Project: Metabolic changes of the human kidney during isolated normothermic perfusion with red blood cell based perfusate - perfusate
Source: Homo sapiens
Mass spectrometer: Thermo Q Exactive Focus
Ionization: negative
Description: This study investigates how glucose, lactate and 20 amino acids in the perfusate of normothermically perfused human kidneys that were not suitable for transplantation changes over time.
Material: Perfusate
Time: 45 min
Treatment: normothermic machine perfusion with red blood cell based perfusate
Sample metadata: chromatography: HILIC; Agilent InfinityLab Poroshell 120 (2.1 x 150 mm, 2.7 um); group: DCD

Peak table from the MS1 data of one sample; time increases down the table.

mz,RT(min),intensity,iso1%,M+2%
236.971,11.96,6.3e4,-,-
119.069,11.96,5.5e4,-,-
813.963,11.96,5.1e4,-,-
176.655,11.97,9.9e4,-,-
173.281,11.97,9.7e4,-,-
360.957,11.97,7.9e4,-,-
889.794,11.97,6.4e4,-,-
294.890,11.98,7.9e4,-,-
156.893,11.98,1.6e5,-,-
157.087,11.98,8.8e4,-,-
76.979,11.99,1.4e5,-,-
351.092,11.99,1.4e5,-,-
182.094,11.99,8.3e4,-,-
85.029,12.00,9.4e4,-,-
280.389,12.00,5.3e4,-,-
351.098,12.00,1.6e5,-,-
96.960,12.00,7.0e4,-,-
233.154,12.01,9.0e4,-,-
809.803,12.01,8.9e4,-,-
897.782,12.01,8.2e4,-,-
165.040,12.01,7.6e4,-,-
160.893,12.01,7.2e4,-,-
74.033,12.01,3.7e4,-,-
625.855,12.02,4.2e4,-,-
348.104,12.02,1.3e5,-,-
127.001,12.02,4.6e4,-,-
721.823,12.03,9.7e4,-,-
157.087,12.03,8.8e4,-,-
167.983,12.03,5.1e4,-,-
119.000,12.03,5.0e4,-,-
985.760,12.03,4.6e4,-,-
350.739,12.04,1.2e5,-,-
633.843,12.04,1.2e5,-,-
176.656,12.04,8.4e4,-,-
366.043,12.04,4.3e4,-,-
76.979,12.04,9.2e4,-,-
196.895,12.04,7.4e4,-,-
740.801,12.05,2.2e5,-,-
916.760,12.05,7.0e4,-,-
174.012,12.05,6.9e4,-,-
838.346,12.05,6.2e4,-,-
797.888,12.05,5.6e4,-,-
394.857,12.05,5.4e4,-,-
236.971,12.05,5.0e4,-,-
300.928,12.05,4.7e4,-,-
199.170,12.05,5.9e4,-,-
612.756,12.05,4.6e4,-,-
308.877,12.05,4.0e4,-,-
175.005,12.06,1.8e5,-,-
306.375,12.06,1.1e5,-,-
125.900,12.06,5.0e4,-,-
166.023,12.06,7.7e4,-,-
828.780,12.06,6.1e4,-,-
310.897,12.06,5.1e4,-,-
566.839,12.07,1.8e5,-,-
307.876,12.07,1.6e5,-,-
203.914,12.07,7.9e4,-,-
393.856,12.07,7.3e4,-,-
136.991,12.07,5.2e4,-,-
85.999,12.07,3.3e4,-,-
306.875,12.08,1.7e5,-,-
149.072,12.08,5.1e4,-,-
347.002,12.08,4.5e4,-,-
122.032,12.08,3.4e4,-,-
327.839,12.09,5.8e4,-,-
131.071,12.09,5.5e4,-,-
233.880,12.09,4.1e4,-,-
144.111,12.09,4.1e4,-,-
162.982,12.09,7.3e4,-,-
151.051,12.09,3.6e4,-,-
838.346,12.09,3.3e4,-,-
652.820,12.10,8.9e4,-,-
241.217,12.10,6.0e4,-,-
486.853,12.10,5.5e4,-,-
154.062,12.10,4.4e4,-,-
662.388,12.10,3.8e4,-,-
414.979,12.10,1.7e5,-,-
168.980,12.10,6.9e4,-,-
153.991,12.10,4.8e4,-,-
160.893,12.10,4.6e4,-,-
545.862,12.10,4.2e4,-,-
935.737,12.10,4.1e4,-,-
79.957,12.10,3.6e4,-,-
168.050,12.11,7.4e4,-,-
182.093,12.11,7.3e4,-,-
452.937,12.11,5.3e4,-,-
140.011,12.11,1.3e5,-,-
194.409,12.11,9.1e4,-,-
172.958,12.11,6.3e4,-,-
253.217,12.11,4.7e4,-,-
476.857,12.11,4.6e4,-,-
430.298,12.11,3.9e4,-,-
117.928,12.11,3.8e4,-,-
171.140,12.12,9.2e4,-,-
281.248,12.12,5.9e4,-,-
116.071,12.12,6.6e4,-,-
177.964,12.12,6.6e4,-,-
157.043,12.12,6.0e4,-,-
123.989,12.12,5.0e4,-,-
145.050,12.12,3.6e4,-,-
143.035,12.12,3.6e4,-,-
101.061,12.13,6.7e4,-,-
276.886,12.13,6.0e4,-,-
272.879,12.14,5.1e4,-,-
147.066,12.14,4.4e4,-,-
111.020,12.14,4.0e4,-,-
128.951,12.14,3.9e4,-,-
139.080,12.14,3.9e4,-,-
276.972,12.15,9.6e4,-,-
583.818,12.15,3.9e4,-,-
143.021,12.15,3.5e4,-,-
156.895,12.15,9.2e4,-,-
274.938,12.15,7.6e4,-,-
313.356,12.15,3.9e4,-,-
161.108,12.16,3.7e4,-,-
103.003,12.16,8.5e4,-,-
185.941,12.16,6.8e4,-,-
154.062,12.16,3.4e4,-,-
675.960,12.17,6.1e4,-,-
125.900,12.17,4.8e4,-,-
847.758,12.17,4.8e4,-,-
176.935,12.17,4.7e4,-,-
350.740,12.17,4.2e4,-,-
455.080,12.17,3.4e4,-,-
274.931,12.17,2.4e5,-,-
139.994,12.17,8.5e4,-,-
149.072,12.17,7.0e4,-,-
621.929,12.17,6.3e4,-,-
205.159,12.17,5.1e4,-,-
115.007,12.18,2.8e5,-,-
273.937,12.18,1.4e5,-,-
778.756,12.18,8.8e4,-,-
446.073,12.18,6.1e4,-,-
187.107,12.19,8.0e4,-,-
76.979,12.19,7.7e4,-,-
165.040,12.19,5.9e4,-,-
156.012,12.19,5.7e4,-,-
131.071,12.19,5.1e4,-,-
141.092,12.19,3.2e4,-,-
213.916,12.19,2.3e5,-,-
175.007,12.19,1.3e5,-,-
296.873,12.19,7.5e4,-,-
240.020,12.19,6.9e4,-,-
160.968,12.19,6.0e4,-,-
119.069,12.19,5.2e4,-,-
88.040,12.19,4.5e4,-,-
113.024,12.19,3.7e4,-,-
393.857,12.20,6.0e4,-,-
214.916,12.21,2.1e5,-,-
194.946,12.21,1.1e5,-,-
348.844,12.21,1.1e5,-,-
604.794,12.21,7.3e4,-,-
194.409,12.21,7.1e4,-,-
476.858,12.21,6.7e4,-,-
168.050,12.21,6.2e4,-,-
583.818,12.21,5.7e4,-,-
430.298,12.21,5.7e4,-,-
384.055,12.21,2.2e5,-,-
287.082,12.21,2.0e5,-,-
408.866,12.21,1.6e5,-,-
174.905,12.21,9.2e4,-,-
501.994,12.21,8.6e4,-,-
258.918,12.21,8.2e4,-,-
182.093,12.21,6.7e4,-,-
410.844,12.21,6.5e4,-,-
671.798,12.21,6.1e4,-,-
759.778,12.21,5.0e4,-,-
430.832,12.21,4.9e4,-,-
816.711,12.21,4.9e4,-,-
642.748,12.21,4.6e4,-,-
161.071,12.21,3.9e4,-,-
79.957,12.21,3.7e4,-,-
537.953,12.21,3.4e4,-,-
159.991,12.22,1.1e5,-,-
309.899,12.22,5.5e4,-,-
560.775,12.22,4.0e4,-,-
236.971,12.22,3.6e4,-,-
542.053,12.22,3.5e4,-,-
467.047,12.22,1.5e5,-,-
175.004,12.22,9.7e4,-,-
466.786,12.22,8.0e4,-,-
349.098,12.22,8.0e4,-,-
342.316,12.22,7.3e4,-,-
294.902,12.22,7.2e4,-,-
172.958,12.22,7.0e4,-,-
386.034,12.22,6.2e4,-,-
256.966,12.22,6.1e4,-,-
147.066,12.22,4.1e4,-,-
258.944,12.22,4.1e4,-,-
134.894,12.22,3.7e4,-,-
115.007,12.23,2.8e5,-,-
140.011,12.23,1.2e5,-,-
640.751,12.23,1.1e5,-,-
119.976,12.23,3.3e4,-,-
177.964,12.23,5.1e4,-,-
160.949,12.24,1.4e5,-,-
481.987,12.24,7.1e4,-,-
205.159,12.24,5.0e4,-,-
562.764,12.24,4.1e4,-,-
248.973,12.24,3.9e4,-,-
